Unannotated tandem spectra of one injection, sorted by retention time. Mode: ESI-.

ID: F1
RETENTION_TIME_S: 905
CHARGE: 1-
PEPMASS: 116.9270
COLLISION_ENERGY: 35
| mass/charge | Rel. Int. |
| ---: | ---: |
| 116.9270 | 999 |
| 73.0279 | 167 |
| 99.9242 | 163 |
| 60.9916 | 145 |
| 72.9682 | 47 |
| 74.9921 | 26 |
| 59.0124 | 12 |
$$$$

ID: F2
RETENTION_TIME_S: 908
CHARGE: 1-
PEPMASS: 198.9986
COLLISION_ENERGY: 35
| mass/charge | Rel. Int. |
| ---: | ---: |
| 128.9952 | 999 |
| 68.9942 | 253 |
| 58.9923 | 187 |
| 146.9857 | 120 |
| 78.9575 | 107 |
| 176.9402 | 67 |
| 154.9588 | 52 |
| 180.9549 | 34 |
$$$$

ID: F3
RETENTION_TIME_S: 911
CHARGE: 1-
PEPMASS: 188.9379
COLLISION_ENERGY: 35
| mass/charge | Rel. Int. |
| ---: | ---: |
| 188.9379 | 999 |
| 56.9943 | 632 |
| 148.9604 | 136 |
| 114.9634 | 133 |
| 59.9837 | 88 |
| 102.0547 | 59 |
| 95.9811 | 52 |
| 66.9292 | 43 |
$$$$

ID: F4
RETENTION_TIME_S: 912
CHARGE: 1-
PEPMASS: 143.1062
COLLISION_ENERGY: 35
| mass/charge | Rel. Int. |
| ---: | ---: |
| 99.9242 | 999 |
| 143.1061 | 803 |
| 76.9896 | 318 |
| 78.9986 | 121 |
| 99.0439 | 88 |
| 99.0799 | 52 |
| 83.0487 | 50 |
| 57.9235 | 46 |
$$$$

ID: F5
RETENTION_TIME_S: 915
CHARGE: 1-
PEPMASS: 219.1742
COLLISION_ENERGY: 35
| mass/charge | Rel. Int. |
| ---: | ---: |
| 219.1743 | 999 |
| 78.9572 | 7 |
$$$$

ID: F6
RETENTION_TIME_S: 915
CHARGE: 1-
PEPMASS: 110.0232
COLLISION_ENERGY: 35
| mass/charge | Rel. Int. |
| ---: | ---: |
| 82.4721 | 999 |
| 60.3468 | 962 |
| 53.6128 | 913 |
| 50.7069 | 903 |
| 67.3000 | 903 |
$$$$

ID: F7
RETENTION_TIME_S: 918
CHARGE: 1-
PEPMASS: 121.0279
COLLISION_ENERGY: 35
| mass/charge | Rel. Int. |
| ---: | ---: |
| 121.0279 | 999 |
| 94.9915 | 343 |
| 93.0330 | 90 |
| 108.0201 | 48 |
$$$$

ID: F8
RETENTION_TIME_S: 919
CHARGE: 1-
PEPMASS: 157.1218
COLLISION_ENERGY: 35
| mass/charge | Rel. Int. |
| ---: | ---: |
| 90.9698 | 999 |
| 157.1218 | 551 |
| 78.9575 | 126 |
| 74.9920 | 39 |
| 113.0591 | 34 |
| 133.0164 | 27 |
$$$$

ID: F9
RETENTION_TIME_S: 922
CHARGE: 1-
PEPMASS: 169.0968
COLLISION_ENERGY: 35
| mass/charge | Rel. Int. |
| ---: | ---: |
| 169.0966 | 999 |
| 142.1223 | 86 |
| 125.0955 | 83 |
| 124.0080 | 82 |
$$$$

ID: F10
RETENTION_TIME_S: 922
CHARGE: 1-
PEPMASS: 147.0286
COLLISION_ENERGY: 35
| mass/charge | Rel. Int. |
| ---: | ---: |
| 87.0072 | 999 |
| 103.9187 | 906 |
| 147.0283 | 522 |
| 85.0277 | 475 |
| 106.9421 | 461 |
| 89.1269 | 436 |
| 88.0034 | 412 |
| 56.9941 | 316 |
| 54.0520 | 305 |
$$$$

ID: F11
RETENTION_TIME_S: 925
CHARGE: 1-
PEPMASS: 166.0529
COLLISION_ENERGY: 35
| mass/charge | Rel. Int. |
| ---: | ---: |
| 166.0527 | 999 |
| 79.9557 | 353 |
| 68.9942 | 90 |
| 122.9659 | 38 |
| 80.9636 | 28 |
| 140.9764 | 23 |
| 60.9916 | 11 |
$$$$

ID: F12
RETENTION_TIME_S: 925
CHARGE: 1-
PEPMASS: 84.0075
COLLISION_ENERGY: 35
| mass/charge | Rel. Int. |
| ---: | ---: |
| 77.1887 | 999 |
| 59.5901 | 949 |
| 68.6207 | 899 |
| 51.3592 | 815 |
$$$$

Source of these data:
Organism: Mus musculus
Mass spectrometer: Thermo Q Exactive Orbitrap
Genotype: Akita diabetic dam
Health: diabetic pregnancy (hyperglycemic)
Material: fetal heart
Treatment: 13C-glucose infusion of dam for 3 hours
Time: embryonic day 10
Sample: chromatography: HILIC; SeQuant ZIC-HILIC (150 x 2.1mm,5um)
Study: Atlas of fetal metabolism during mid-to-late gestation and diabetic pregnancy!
